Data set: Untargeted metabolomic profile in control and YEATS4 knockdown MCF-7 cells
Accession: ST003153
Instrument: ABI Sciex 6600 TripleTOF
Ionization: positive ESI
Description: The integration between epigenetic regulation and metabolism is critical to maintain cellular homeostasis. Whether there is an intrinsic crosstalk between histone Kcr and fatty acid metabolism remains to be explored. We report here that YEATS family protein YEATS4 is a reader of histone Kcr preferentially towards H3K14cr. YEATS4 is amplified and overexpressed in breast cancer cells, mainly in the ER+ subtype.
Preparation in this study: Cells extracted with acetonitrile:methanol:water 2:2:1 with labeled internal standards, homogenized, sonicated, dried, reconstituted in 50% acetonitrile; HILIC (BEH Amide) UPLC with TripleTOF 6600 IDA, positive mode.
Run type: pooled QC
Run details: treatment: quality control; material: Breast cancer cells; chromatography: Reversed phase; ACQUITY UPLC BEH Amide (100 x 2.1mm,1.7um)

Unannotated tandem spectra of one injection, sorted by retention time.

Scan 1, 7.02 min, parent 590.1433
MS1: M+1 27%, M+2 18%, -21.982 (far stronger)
180.0953 4
299.0294 3
310.0606 2
317.0383 3
362.0634 2
427.0080 4
428.0105 10
443.0855 11
461.0943 23
497.0939 2
554.1113 2
572.1364 39
590.1357 100

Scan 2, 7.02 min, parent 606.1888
123.0642 13
141.1148 13
169.0995 13
180.0934 13
186.0871 13
202.0696 13
204.0944 20
217.0965 13
298.1528 20
301.1109 13
355.0884 26
403.1991 100
443.0796 20
461.0973 20
477.1505 81
572.1364 26
588.1027 75
590.1528 45

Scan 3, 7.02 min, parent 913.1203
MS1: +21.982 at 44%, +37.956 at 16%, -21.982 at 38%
67.9027 10
204.0864 10
223.9394 10
346.0552 10
394.1440 10
403.1963 29
425.6819 10
427.0138 100
477.1443 19
490.9963 10
507.2345 10
588.1061 53
589.0642 82
606.1108 39
606.3911 19
612.1321 19
751.0715 62
755.0593 19

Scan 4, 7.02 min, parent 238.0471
58.9962 40
73.0325 40
74.0098 40
86.0142 40
86.9932 60
102.9869 100
105.0048 40
114.0032 40
121.0010 100
126.0837 40
128.0210 60
132.0143 60
139.0142 40
149.0001 40
156.0200 40
174.0327 40
184.0148 80
202.0277 40

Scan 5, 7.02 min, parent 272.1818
57.0681 20
60.0610 20
70.0656 100
75.0252 60
95.0659 40
112.0906 40
116.0743 40
117.0803 40
125.0726 40
129.1062 40
151.0536 40
153.0743 80
168.0102 40
169.0703 40
175.1264 40
178.9974 40
197.0587 60
272.1843 40

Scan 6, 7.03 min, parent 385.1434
58.0255 13
70.0703 65
88.0200 26
95.0152 13
97.0299 81
102.0520 13
104.1124 13
123.0580 52
124.0562 13
126.0600 13
134.0290 85
136.0672 100
137.0543 13
153.0013 13
157.0045 13
183.2244 13
192.0348 13
295.2020 26

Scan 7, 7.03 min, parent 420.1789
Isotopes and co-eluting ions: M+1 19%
70.0667 4
76.0243 4
86.0963 8
97.0313 21
104.1095 100
114.0678 8
123.0595 4
125.0034 13
134.0307 4
136.0738 4
147.1190 4
150.0397 4
170.0402 4
183.0837 4
184.0777 13
254.9851 8
258.1163 85
420.1761 17

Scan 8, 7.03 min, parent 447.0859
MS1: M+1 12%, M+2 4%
112.0534 100
324.0710 6

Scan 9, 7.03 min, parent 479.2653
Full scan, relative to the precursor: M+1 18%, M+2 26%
70.0667 3
112.0519 33
158.0894 3
175.1264 3
186.0794 3
204.0944 3
232.1480 3
258.1637 3
259.1514 7
276.1776 59
315.1968 3
324.0685 3
359.2211 6
461.2633 3
479.2710 100

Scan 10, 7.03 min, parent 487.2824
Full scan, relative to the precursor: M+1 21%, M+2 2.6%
70.0667 2
129.1062 1
212.1450 1
226.1235 2
229.1386 2
237.1467 2
276.1822 2
326.1920 8
381.2137 2
383.2084 2
386.0307 1
398.2281 2
416.2387 12
452.2468 2
457.2727 2
470.2469 6
479.2679 6
487.2852 100

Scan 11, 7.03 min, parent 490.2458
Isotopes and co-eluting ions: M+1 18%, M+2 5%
74.0618 3
112.0891 2
115.0892 2
184.0796 2
201.0959 1
241.1369 5
264.0498 4
265.0464 3
273.1288 5
322.1612 3
357.2022 4
361.0667 2
374.1753 2
375.2173 10
455.1924 2
472.2238 2
487.2820 6
490.2461 100

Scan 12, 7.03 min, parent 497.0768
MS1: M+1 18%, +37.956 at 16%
74.0618 4
97.0341 22
123.0564 4
129.1030 4
173.0293 4
227.0840 4
241.1303 4
264.0544 6
273.1265 6
357.1996 8
374.1699 4
375.2227 6
428.2025 4
455.2074 6
472.2269 4
490.2399 100
